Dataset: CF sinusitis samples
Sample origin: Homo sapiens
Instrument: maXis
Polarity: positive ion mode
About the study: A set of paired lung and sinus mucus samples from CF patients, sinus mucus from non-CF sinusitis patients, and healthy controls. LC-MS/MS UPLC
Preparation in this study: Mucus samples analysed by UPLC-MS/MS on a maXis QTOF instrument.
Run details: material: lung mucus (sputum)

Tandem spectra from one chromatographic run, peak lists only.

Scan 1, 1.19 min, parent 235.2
MZ:
200.9 162.9 152.9 218.9 186.9 235.0 134.9 230.9 182.9 165.9 98.0 183.9 154.0 171.0 183.0 191.9 233.0 148.9 181.0 184.0 140.9 146.1 151.0 137.1 101.0 206.1 136.1 157.0 146.9 153.9 156.9 171.5 231.9 168.9 196.9 219.0
Rel. Int.:
100 93 92 89 77 72 69 68 64 57 56 56 54 54 54 53 53 52 52 52 51 50 50 49 48 48 47 47 46 46 46 45 45 44 44 44

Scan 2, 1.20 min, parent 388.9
MZ:
352.9 294.9 330.9 335.9 300.4 341.3 255.4 99.0 223.4 312.4 230.0 264.9 270.9 290.9 272.9 301.9 341.9 318.9 329.9 216.1 269.9 295.4 312.9 359.8 188.9 256.9 277.0 336.9 292.4 293.0 350.9 316.9 232.9 321.4 285.9 328.9
Rel. Int.:
100 71 52 51 51 51 50 49 48 48 47 47 47 47 47 47 45 44 44 43 43 43 43 43 42 42 42 42 42 42 42 40 40 39 38 38

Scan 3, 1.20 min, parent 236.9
MZ:
218.9 237.0 134.9 200.9 210.9 216.9 160.9 234.9 165.9 120.1 190.1 182.9 213.9 120.0 173.9 179.4 191.9 111.0 136.9 102.0 82.9 172.1 192.4 201.9 116.9 185.0 236.9 200.6 183.9 151.9 177.9 192.0 204.9 107.1 168.9 170.9
Rel. Int.:
100 91 54 45 41 41 40 36 31 27 26 25 25 24 24 23 23 23 22 22 21 21 21 21 20 20 20 19 19 18 18 18 18 17 17 17

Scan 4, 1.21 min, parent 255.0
MZ:
237.0 234.9 200.9 216.9 218.9 198.9 199.9 235.9 231.8 167.9 195.0 155.9 161.0 163.9 225.9 221.9 172.9 194.9 239.9 255.0 120.1 204.9 222.9 168.9 176.9 186.4 248.9 181.9 189.0 254.9 237.9 253.0 149.9 116.9 178.0 183.9
Rel. Int.:
100 70 68 54 51 41 31 28 25 24 24 22 21 21 21 20 20 20 20 20 20 20 20 19 19 19 19 18 18 18 18 18 17 17 17 17

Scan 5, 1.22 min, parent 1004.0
MZ:
944.0 945.0 873.6 882.6 930.2 862.3 816.6 880.8 947.0 867.8 944.2 945.2 916.7 931.8 945.0 946.0 633.7 947.0 949.4 882.7 946.1 926.1 84.1 93.9 136.6
Rel. Int.:
100 23 19 19 17 16 16 15 13 10 10 10 10 10 9 9 9 9 6 6 5 3 2 2 2

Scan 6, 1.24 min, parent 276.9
MZ:
194.9 153.0 183.9 134.9 198.9 192.9 213.9 185.9 120.1 200.9 194.9 210.9 185.9 217.9 222.9 197.1 206.4 125.1 216.9 248.9 208.9 216.9 264.9 105.1 118.1 120.0 166.9 111.0 175.1 171.0 257.1 136.9 195.9 199.0 116.9 260.0
Rel. Int.:
100 93 76 72 70 66 64 58 52 51 49 49 49 49 48 47 47 46 46 46 46 45 45 44 44 44 44 44 44 43 43 42 42 42 41 41

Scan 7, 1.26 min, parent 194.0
MZ:
116.9 134.9 143.0 139.0 143.0 177.0 122.9 138.4 152.9 128.0 132.9 108.0 118.9 159.0 174.9 164.9 175.2 120.9
Rel. Int.:
100 87 47 45 39 34 33 32 32 31 29 29 24 24 22 20 13 13

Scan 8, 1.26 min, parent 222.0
MZ:
134.9 120.1 159.0 116.9 199.0 122.1 189.0 116.0 177.0 212.9 127.9 202.0 162.0 161.1 121.0 208.7 101.9 121.1 98.0 142.0 208.9 142.9 181.0 134.0 120.0 160.0 217.0 175.0 162.9 166.1 182.9 190.5 120.3 171.0 173.0 177.0
Rel. Int.:
100 61 39 38 38 27 27 27 26 25 25 25 25 24 23 23 23 23 23 22 22 22 21 21 21 21 21 20 20 19 19 19 19 19 19 18

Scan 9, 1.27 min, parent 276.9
MZ:
153.0 248.9 183.9 212.9 162.9 116.9 194.9 134.9 136.1 186.9 171.0 195.9 189.0 197.1 200.9 119.0 143.0 200.9 210.4 146.9 218.9 235.9 147.1 260.9 193.9 234.0 216.9 234.9 185.0 275.0 116.1 180.9 199.9 231.4 239.9 176.0
Rel. Int.:
100 62 60 56 55 54 52 46 45 38 37 36 36 33 33 32 32 32 32 31 31 31 30 30 29 29 28 28 27 26 26 26 25 25 25 25

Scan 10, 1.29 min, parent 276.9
MZ:
153.0 134.9 183.9 235.0 194.9 165.9 207.9 199.0 192.0 213.9 180.9 198.9 181.0 199.4 212.9 227.9 186.4 257.9 233.9 239.9 171.0 210.0 184.0 199.9 255.0 169.5 200.9 230.9 242.9 144.9 247.4 253.9 135.9 185.9 234.9 240.0
Rel. Int.:
100 73 50 50 44 44 41 40 36 35 34 31 30 30 30 30 30 30 30 30 29 29 28 27 27 27 27 27 27 26 26 26 26 26 26 26

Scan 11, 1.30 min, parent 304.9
MZ:
263.9 230.9 250.9 239.9 174.0 208.4 246.9 255.4 193.0 214.9 145.1 245.9 143.1 252.9 219.9 233.9 240.9 267.9 160.9 221.9 247.4 153.0 167.0 249.4 231.9 129.1 209.9 236.1 237.9 261.9 227.9 252.9 220.9 197.9 217.0 244.9
Rel. Int.:
100 52 38 32 27 27 26 26 25 25 25 24 24 24 23 23 22 22 22 22 22 21 21 21 21 20 20 20 19 19 19 18 18 18 18 18

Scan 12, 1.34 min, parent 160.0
MZ:
126.0 116.0 107.0 134.9 98.0 121.0 141.0 134.0 138.9 98.0 153.0 125.0 114.0 116.0
Rel. Int.:
100 61 54 47 42 42 42 40 39 38 33 22 12 9

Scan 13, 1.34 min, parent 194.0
MZ:
116.9 177.0 164.0 170.9 134.9 156.0 171.0 190.9 113.9 153.0 101.0 121.0 173.0 137.0 157.0 159.0 120.9 150.9 160.9 135.0 141.0 136.9 116.0 122.9 161.9 136.9 159.2 125.0 118.1 116.0 117.1
Rel. Int.:
100 89 57 52 49 49 48 48 47 47 43 43 43 43 40 38 37 36 34 32 32 30 28 25 25 24 20 17 14 13 12

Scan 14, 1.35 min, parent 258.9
MZ:
200.9 218.9 125.0 152.9 236.9 132.9 134.0 214.4 202.9 234.9 155.0 183.4 212.9 181.9 143.0 203.9 102.0 238.4 155.5 216.9 229.4 255.0 199.9 192.9 194.9 195.1 220.9 107.0 170.9 200.4 158.9 243.0 146.0 121.0 197.0 136.1
Rel. Int.:
100 64 57 54 50 43 43 37 36 36 35 34 34 33 32 32 32 32 31 31 31 30 29 28 28 28 28 28 28 28 27 27 27 27 27 26

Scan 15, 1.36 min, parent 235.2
MZ:
218.9 200.9 216.9 160.9 198.9 234.9 182.9 153.0 155.9 167.9 201.0 110.1 119.0 164.9 150.1 174.0 116.9 121.0 193.0 118.4 120.1 197.2 176.9 182.9 218.9 132.9 162.1 112.9 183.9 179.9 203.9 233.1 170.9 207.0 232.0 176.9
Rel. Int.:
100 95 58 55 49 48 46 46 46 45 41 41 39 38 37 35 35 35 33 33 32 32 31 30 30 29 28 28 28 27 27 27 25 25 23 22

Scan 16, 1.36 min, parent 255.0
MZ:
236.9 218.9 200.9 255.0 216.9 234.9 185.9 239.9 185.9 199.9 198.9 193.9 165.1 153.0 165.9 221.2 182.9 120.1 177.4 252.9 160.9 210.1 248.9 140.9 149.9 219.9 236.9 213.9 230.9 215.9 240.9 186.4 98.0 203.9 194.9 202.9
Rel. Int.:
100 70 60 49 45 43 38 38 30 29 24 22 21 20 20 20 19 19 18 18 18 18 18 18 18 17 17 17 17 16 16 16 16 16 16 16

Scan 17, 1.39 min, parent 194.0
MZ:
134.9 116.9 159.0 160.9 175.0 110.1 139.0 121.0 121.0 138.1 122.9 141.0 102.0 178.9 157.0 177.0 139.0 155.0 172.0 101.0 147.0 118.9 168.9 170.9 115.0 107.6 136.1 146.1 153.0 177.2 177.2
Rel. Int.:
100 69 56 34 33 32 32 31 31 31 29 29 27 27 26 24 23 23 23 21 21 20 19 16 15 15 14 11 9 9 6

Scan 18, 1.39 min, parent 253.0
MZ:
253.0 234.9 216.9 198.9 158.9 236.9 200.9 169.9 162.9 184.0 155.9 127.0 157.0 157.9 202.0 213.9 248.9 179.9 70.6 185.9 124.0 145.0 228.9 233.4 165.9 193.9 186.0 214.9 218.9 240.9 94.6 166.0 127.0 155.0 235.9 177.9
Rel. Int.:
100 87 85 81 78 73 70 67 65 48 46 43 40 40 39 39 39 39 38 38 37 36 36 36 36 36 35 35 35 35 34 34 34 34 33 33

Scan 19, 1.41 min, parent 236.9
MZ:
237.0 218.9 200.9 191.9 234.9 213.9 183.9 211.0 216.9 101.9 203.9 180.9 156.9 160.9 201.9 182.9 205.1 158.9 216.9 134.9 165.0 198.9 98.0 157.0 167.9 146.9 172.9 107.1 154.0 159.0 185.9 195.1 175.5 188.9 207.9 133.9
Rel. Int.:
100 69 32 30 28 19 19 18 18 17 17 17 17 17 17 16 16 16 16 16 15 15 15 15 15 14 14 14 13 13 13 13 13 13 13 12

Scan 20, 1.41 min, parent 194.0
MZ:
134.9 141.0 190.0 106.0 177.0 173.0 164.9 186.9 174.9 134.0 175.0 116.9 179.0 162.0 147.0 169.0 123.0 153.0 158.9 168.9 117.9 169.9 146.1 170.9 151.0 136.9 176.9 119.7 159.0 166.7 135.9 139.0 155.0 126.5
Rel. Int.:
100 48 43 36 35 34 33 32 31 31 31 28 28 26 26 25 25 25 24 24 24 24 23 22 19 17 16 16 16 13 11 9 8 4

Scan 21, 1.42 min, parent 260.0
MZ:
218.9 237.0 134.0 234.9 202.9 173.0 200.9 164.0 143.0 255.0 216.9 194.9 256.0 247.4 126.0 242.9 98.0 137.9 207.4 125.0 202.0 176.9 238.9 133.0 170.9 165.0 183.0 188.4 124.0 177.0 223.4 172.4 238.0 139.0 153.0 198.9
Rel. Int.:
100 99 95 87 86 86 84 83 72 69 69 68 64 55 53 53 50 49 45 43 43 42 42 41 41 40 40 40 40 39 39 38 38 37 37 37

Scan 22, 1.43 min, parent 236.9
MZ:
200.9 236.9 218.9 144.1 198.9 220.9 169.9 165.9 141.0 193.0 196.4 222.9 160.9 160.0 156.9 159.0 101.9 173.4 184.9 108.0 157.9 190.9 118.9 166.9 168.9 203.9 216.9 136.9 100.0 157.0 178.9 185.9 194.9 202.9 221.9 162.0
Rel. Int.:
100 99 45 44 36 28 27 26 25 25 25 25 24 23 23 23 22 22 22 22 22 21 21 21 20 19 19 19 18 18 18 18 17 17 17 16

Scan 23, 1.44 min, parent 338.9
MZ:
299.9 291.9 269.9 313.9 219.0 240.4 284.4 268.4 222.9 206.9 174.6 252.6 308.4 320.9 281.9 298.9 185.9 273.4 276.9 314.9 237.9 262.9 165.4 223.9 269.1 236.9 304.9 224.9 270.4 274.9 308.9 316.9 233.9 254.9 268.9 194.9
Rel. Int.:
100 89 85 71 65 60 58 57 56 54 53 53 53 53 52 51 49 48 48 48 47 47 46 46 46 46 46 45 45 44 44 44 43 43 43 43

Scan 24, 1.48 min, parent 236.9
MZ:
191.9 200.9 201.9 234.9 200.9 198.9 202.9 209.9 161.0 99.9 233.0 185.9 208.9 172.9 175.9 176.9 196.1 219.9 157.4 168.9 184.5 139.9 167.9 138.1 146.9 216.9 151.9 159.0 230.9 183.9 236.9 160.9 173.9 217.9 165.9 180.9
Rel. Int.:
100 94 88 85 74 71 68 65 63 62 60 59 58 57 57 57 54 54 54 53 53 51 50 48 48 46 45 45 45 44 44 43 43 42 41 41

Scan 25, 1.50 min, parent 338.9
MZ:
276.9 290.9 307.9 319.1 212.4 264.9 212.9 150.1 260.9 257.9 231.9 302.9 317.4 298.9 267.9 269.9 284.9 290.9 177.1 260.9 203.1 232.9 278.9 310.9 301.9 170.1 254.9 115.1 299.9 144.0 166.1 283.4 296.9 214.1 285.2 335.0
Rel. Int.:
100 69 59 58 57 56 55 55 54 53 52 51 51 50 49 49 49 48 48 48 47 47 47 47 46 45 45 45 45 44 44 44 44 43 43 43

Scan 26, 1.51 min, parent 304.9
MZ:
263.9 245.9 244.9 227.9 176.9 267.9 279.6 229.4 168.1 237.9 225.4 203.9 243.4 110.1 227.4 251.9 263.9 231.9 156.9 225.4 102.0 202.9 127.1 203.6 221.4 242.9 149.0 206.9 208.4 229.9 230.9 250.9 199.0 255.4 267.2 249.4
Rel. Int.:
100 96 65 60 59 48 48 47 44 41 41 40 39 38 38 36 36 36 35 35 34 34 34 34 34 34 33 32 32 32 32 32 31 31 31 31

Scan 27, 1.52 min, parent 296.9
MZ:
269.9 278.9 230.9 252.9 225.0 214.4 255.4 200.9 257.4 227.0 136.1 221.1 266.2 187.9 240.9 260.1 204.9 175.0 199.9 171.0 212.0 221.9 191.9 207.1 236.4 278.9 276.9 104.1 230.1 146.0 251.9 270.0 272.9 95.1 149.5 188.1
Rel. Int.:
100 69 59 55 51 47 43 40 38 36 35 35 35 35 35 34 34 33 33 33 33 31 31 31 31 31 30 30 30 29 29 29 29 28 28 28

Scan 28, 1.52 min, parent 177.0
MZ:
141.0 159.0 122.9 175.0 134.9 139.0 177.0 157.0 158.0 116.9 140.0 173.0 168.9 136.9 132.0 101.0 155.0 142.9 171.0 135.0 169.0 105.0 134.0 135.0 124.0 132.9 97.9 153.0 114.0 118.9 121.0 154.9 177.0 98.0 167.9 128.9
Rel. Int.:
100 89 84 80 72 62 62 46 30 25 25 24 20 20 17 17 17 16 16 16 16 15 15 15 15 14 14 14 14 13 13 12 12 12 12 11

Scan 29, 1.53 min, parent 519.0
MZ:
407.8 406.4 431.9 454.0 339.5 462.5 309.9 372.9 392.8 485.8 420.2 420.8 498.5 395.5 416.3 507.5 386.5 451.5 422.7 451.5 332.1 422.4 443.0 471.0 480.3 454.3 493.3 358.4 369.8 417.8 215.1 334.2 399.4 421.3 424.5 394.9
Rel. Int.:
100 69 62 62 62 62 58 57 56 56 54 54 53 52 52 51 50 50 49 49 48 48 47 47 47 46 44 40 40 40 39 39 39 38 38 38

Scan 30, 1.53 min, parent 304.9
MZ:
263.9 260.9 246.9 180.9 245.9 203.9 178.4 265.4 267.4 233.9 239.9 170.1 207.9 261.9 226.9 197.9 269.4 189.9 216.9 134.9 186.4 248.9 100.5 154.9 214.9 251.0 229.9 123.1 125.0 217.4 194.9 223.9 236.4 179.1 300.9 185.9
Rel. Int.:
100 86 58 56 51 51 48 47 46 45 44 44 44 44 43 42 42 42 42 41 40 40 38 38 38 38 38 37 37 37 36 36 36 35 35 34

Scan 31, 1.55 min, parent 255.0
MZ:
200.9 236.9 234.9 198.9 255.0 178.9 217.9 185.9 253.0 201.9 167.9 241.9 149.9 167.5 203.9 221.9 202.9 182.4 205.9 146.9 140.9 224.4 98.0 231.4 149.9 202.9 233.0 185.9 134.9 179.0 209.9 232.9 235.9 254.9 129.0 169.0
Rel. Int.:
100 94 88 83 65 49 49 47 45 45 43 40 40 39 38 38 37 35 35 34 33 33 33 31 31 31 31 30 30 30 30 30 30 29 28 28

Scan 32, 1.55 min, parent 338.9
MZ:
296.9 290.9 255.9 274.9 264.9 243.1 255.4 209.5 243.7 270.4 123.0 247.0 253.4 270.0 291.4 300.9 312.9 181.0 251.9 277.9 337.1 255.9 224.9 285.9 288.9 292.4 306.9 312.9 277.7 304.9 284.9 312.2 328.9 331.2 339.2 320.9
Rel. Int.:
100 82 60 60 59 57 57 55 55 55 53 53 53 52 52 51 49 47 47 47 47 46 45 45 45 45 45 45 44 44 43 43 43 43 43 42

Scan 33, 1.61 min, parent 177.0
MZ:
175.0 139.0 157.0 159.0 122.9 141.0 134.9 139.9 177.0 142.0 151.0 171.0 101.0 98.0 158.0 116.9 153.0 169.0 148.9 114.0 151.6 152.9 129.0 135.9 159.0 119.0 121.0 121.0 160.9 111.0 153.3 160.0 143.0 132.9 126.2 130.3
Rel. Int.:
100 79 67 57 54 46 35 33 30 29 28 23 23 20 19 18 18 17 17 16 16 16 16 15 15 14 14 13 13 12 12 12 10 10 9 5

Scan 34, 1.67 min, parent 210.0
MZ:
143.0 134.0 125.0 98.0 134.5 107.0 89.0 116.0 123.0 153.0 177.0 194.9 167.1 159.0 141.0 169.0 155.0 137.4 146.0 145.5 204.9 164.0 187.0 126.0 146.9 150.0 125.5 173.0 205.9 179.0 180.0 157.0 161.0 160.9 174.9 134.0
Rel. Int.:
100 90 53 44 41 36 32 30 30 27 24 21 20 19 19 17 17 17 16 16 16 15 15 15 14 14 14 14 14 14 13 13 13 13 13 12

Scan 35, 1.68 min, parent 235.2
MZ:
200.9 198.9 234.9 210.9 168.9 125.9 216.0 231.9 216.9 117.5 184.9 218.9 183.9 205.4 98.0 109.1 163.0 180.0 153.0 213.9 182.9 155.9 91.1 96.9 144.9 149.0 214.4 160.9 169.0 140.9 154.9 133.5 160.9 191.0 203.9 212.9
Rel. Int.:
100 80 72 63 53 44 43 43 42 40 40 40 39 39 37 37 37 36 36 36 34 33 33 32 32 32 32 31 31 30 30 30 30 30 30 29

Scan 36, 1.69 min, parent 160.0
MZ:
122.9 107.0 144.0 140.0 144.0 133.0 116.9 141.0 120.9 134.9 153.0 154.9 98.0 155.0 135.0 123.9 66.0
Rel. Int.:
100 61 54 51 49 45 44 44 39 39 38 36 33 29 14 11 5

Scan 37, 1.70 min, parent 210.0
MZ:
134.0 141.0 143.0 116.0 98.0 122.9 134.9 107.0 177.0 89.0 111.3 155.5 159.0 134.5 164.0 98.5 194.9 148.9 194.9 143.5 125.0 168.9 128.1 125.0 195.0 142.0 175.0 178.0 187.0 140.0 108.1 175.0 173.5 125.9 139.0 196.9
Rel. Int.:
100 80 43 38 36 35 30 28 25 25 23 22 22 21 21 21 20 19 19 19 18 18 18 17 17 17 17 17 16 16 16 16 15 15 15 14

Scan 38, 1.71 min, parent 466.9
MZ:
352.9 334.9 348.8 386.9 388.9 292.9 358.9 370.9 369.9 306.9 295.9 425.8 314.8 293.5 369.4 446.9 439.8 297.9 299.9 267.9 325.5 339.9 358.0 329.9 359.4 363.4 341.4 365.9 230.9 389.9 183.9 354.9 379.4 386.0 393.8 293.9
Rel. Int.:
100 89 60 59 59 56 56 54 54 53 51 51 49 48 48 48 47 46 46 46 46 46 46 44 43 43 43 43 42 41 40 40 40 39 39 38

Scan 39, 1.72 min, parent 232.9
MZ:
194.9 146.9 134.9 183.4 139.9 213.9 217.0 233.0 174.9 125.5 231.1 175.9 207.1 222.9 171.0 208.9 168.9 170.9 172.4 216.9 153.0 116.0 98.0 158.9 170.9 211.4 160.1 217.9 190.4 215.0 164.0 178.9 184.0 192.4 107.0 148.9
Rel. Int.:
100 74 72 51 49 47 47 47 46 45 44 43 42 42 42 42 40 40 40 39 38 38 37 37 37 37 37 37 36 36 35 35 35 35 35 35

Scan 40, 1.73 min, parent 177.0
MZ:
141.0 177.0 159.0 122.9 139.0 157.0 175.0 151.0 116.9 151.9 50.9 136.9 160.0 134.0 85.9 126.5 123.9 164.0 174.5 120.9 140.0 153.0 171.0 134.9 158.0 160.9 163.0 124.9 167.0 125.0 161.0 173.0 107.0 169.0 102.0 132.9
Rel. Int.:
100 94 89 86 82 67 52 42 36 31 27 27 23 23 22 22 21 21 21 20 20 20 19 18 18 18 18 17 16 16 16 16 15 15 14 14
